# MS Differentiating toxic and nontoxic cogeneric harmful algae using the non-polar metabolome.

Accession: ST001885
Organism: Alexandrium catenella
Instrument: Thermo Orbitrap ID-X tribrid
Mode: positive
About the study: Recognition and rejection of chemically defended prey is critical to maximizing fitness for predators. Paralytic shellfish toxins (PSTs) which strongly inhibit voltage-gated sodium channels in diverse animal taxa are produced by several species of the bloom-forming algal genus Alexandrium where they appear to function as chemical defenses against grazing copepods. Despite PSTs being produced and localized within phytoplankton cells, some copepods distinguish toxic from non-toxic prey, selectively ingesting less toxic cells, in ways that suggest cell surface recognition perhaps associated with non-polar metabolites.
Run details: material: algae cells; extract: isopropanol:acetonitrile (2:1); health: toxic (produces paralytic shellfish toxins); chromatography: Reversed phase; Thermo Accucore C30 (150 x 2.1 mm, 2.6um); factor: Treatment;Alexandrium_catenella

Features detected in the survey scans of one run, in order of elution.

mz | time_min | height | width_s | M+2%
920.697 | 6.67 | 1.1e6 | 6 | -
862.713 | 6.67 | 1.0e6 | 3 | 14
1001.763 | 6.67 | 9.9e5 | 8 | -
932.792 | 6.67 | 7.8e5 | 3 | -
1188.850 | 6.67 | 7.6e5 | 4 | 36
1582.137 | 6.67 | 6.1e5 | 3 | 60
995.763 | 6.67 | 4.7e5 | 2 | -
914.687 | 6.67 | 4.5e5 | 4 | -
1599.084 | 6.68 | 3.0e6 | 4 | 59
940.724 | 6.68 | 4.2e5 | 5 | -
956.734 | 6.68 | 2.7e6 | 9 | 20
858.661 | 6.68 | 1.8e6 | 3 | 15
900.709 | 6.68 | 1.4e6 | 3 | 33
930.718 | 6.68 | 1.4e6 | 23 | -
928.703 | 6.68 | 1.2e6 | 6 | -
904.703 | 6.68 | 1.1e6 | 9 | -
914.723 | 6.68 | 9.3e5 | 2 | -
1120.769 | 6.68 | 9.1e5 | 3 | -
984.765 | 6.68 | 5.6e5 | 4 | -
1121.691 | 6.68 | 5.5e5 | 3 | -
904.761 | 6.68 | 5.2e5 | 4 | -
602.572 | 6.68 | 3.8e5 | 2 | -
878.745 | 6.68 | 3.8e5 | 3 | -
990.755 | 6.69 | 2.9e6 | 3 | -
766.656 | 6.69 | 1.3e6 | 3 | 18
933.672 | 6.69 | 1.2e6 | 3 | -
835.585 | 6.69 | 1.1e6 | 3 | 21
740.640 | 6.69 | 1.0e6 | 3 | -
764.574 | 6.69 | 6.6e5 | 22 | -
911.617 | 6.70 | 4.5e6 | 3 | 22
954.718 | 6.70 | 1.5e6 | 7 | -
842.630 | 6.70 | 1.0e6 | 3 | -
338.342 | 6.70 | 4.6e5 | 20 | -
806.630 | 6.71 | 2.3e6 | 3 | -
948.729 | 6.71 | 1.1e6 | 8 | -
782.645 | 6.71 | 6.8e5 | 10 | -
894.661 | 6.71 | 6.1e5 | 4 | -
788.640 | 6.71 | 4.7e5 | 7 | -
1190.917 | 6.72 | 2.2e6 | 3 | 42
872.698 | 6.72 | 1.9e6 | 8 | -
1801.356 | 6.72 | 7.3e5 | 2 | 60
887.569 | 6.73 | 3.0e6 | 4 | 24
1138.834 | 6.73 | 2.5e6 | 3 | 21
1289.864 | 6.73 | 1.7e6 | 3 | 26
1761.403 | 6.73 | 1.5e6 | 2 | 74
1026.776 | 6.73 | 1.1e6 | 3 | -
1155.860 | 6.73 | 6.7e5 | 3 | -
1255.892 | 6.73 | 6.3e5 | 3 | -
1825.453 | 6.73 | 6.1e5 | 2 | -
1033.802 | 6.73 | 4.2e5 | 3 | -
950.802 | 6.74 | 4.0e6 | 4 | -
593.598 | 6.74 | 3.3e6 | 3 | 12
1787.418 | 6.74 | 2.3e6 | 3 | 69
680.703 | 6.74 | 2.2e6 | 4 | -
694.719 | 6.74 | 1.8e6 | 4 | -
1118.787 | 6.74 | 1.7e6 | 3 | -
1238.865 | 6.74 | 1.7e6 | 4 | 36
856.645 | 6.74 | 1.6e6 | 3 | 17
1407.005 | 6.74 | 1.1e6 | 4 | 40
1272.837 | 6.74 | 6.4e5 | 3 | -
1098.854 | 6.74 | 6.0e5 | 3 | -
949.789 | 6.74 | 6.0e5 | 4 | -
1002.698 | 6.74 | 5.7e5 | 3 | -
847.685 | 6.74 | 4.0e5 | 5 | -
897.680 | 6.75 | 1.6e6 | 3 | -
871.664 | 6.75 | 1.3e6 | 3 | -
920.755 | 6.75 | 1.3e6 | 4 | -
783.648 | 6.75 | 6.9e5 | 4 | -
1022.753 | 6.75 | 5.7e5 | 4 | -
948.786 | 6.75 | 5.5e5 | 4 | -
919.734 | 6.76 | 5.3e5 | 3 | -
818.630 | 6.76 | 4.1e5 | 7 | -
846.682 | 6.76 | 3.9e5 | 9 | -
903.564 | 6.77 | 3.7e6 | 4 | 15
887.616 | 6.77 | 3.2e6 | 3 | 15
910.693 | 6.77 | 3.2e6 | 3 | -
1405.074 | 6.77 | 1.3e6 | 3 | 71
802.656 | 6.77 | 1.3e6 | 4 | -
812.698 | 6.77 | 1.1e6 | 4 | -
900.672 | 6.77 | 1.0e6 | 4 | -
840.671 | 6.77 | 9.4e5 | 3 | -
876.672 | 6.77 | 9.0e5 | 4 | -
930.661 | 6.77 | 8.5e5 | 4 | -
874.708 | 6.77 | 4.1e5 | 9 | -
874.656 | 6.77 | 4.1e5 | 4 | -
875.660 | 6.77 | 3.9e5 | 4 | -
1385.048 | 6.77 | 3.8e5 | 3 | -
974.744 | 6.78 | 2.8e6 | 7 | -
1332.913 | 6.78 | 1.6e6 | 4 | -
714.603 | 6.78 | 1.3e6 | 3 | -
392.288 | 6.78 | 1.3e6 | 9 | -
1120.801 | 6.78 | 1.1e6 | 4 | -
990.832 | 6.78 | 1.0e6 | 3 | -
880.724 | 6.78 | 1.0e6 | 3 | -
970.771 | 6.78 | 8.7e5 | 8 | -
1030.807 | 6.78 | 7.6e5 | 3 | -
872.734 | 6.78 | 7.3e5 | 4 | -
976.751 | 6.78 | 6.2e5 | 3 | -
961.733 | 6.78 | 6.1e5 | 3 | -
1803.262 | 6.78 | 5.7e5 | 3 | -
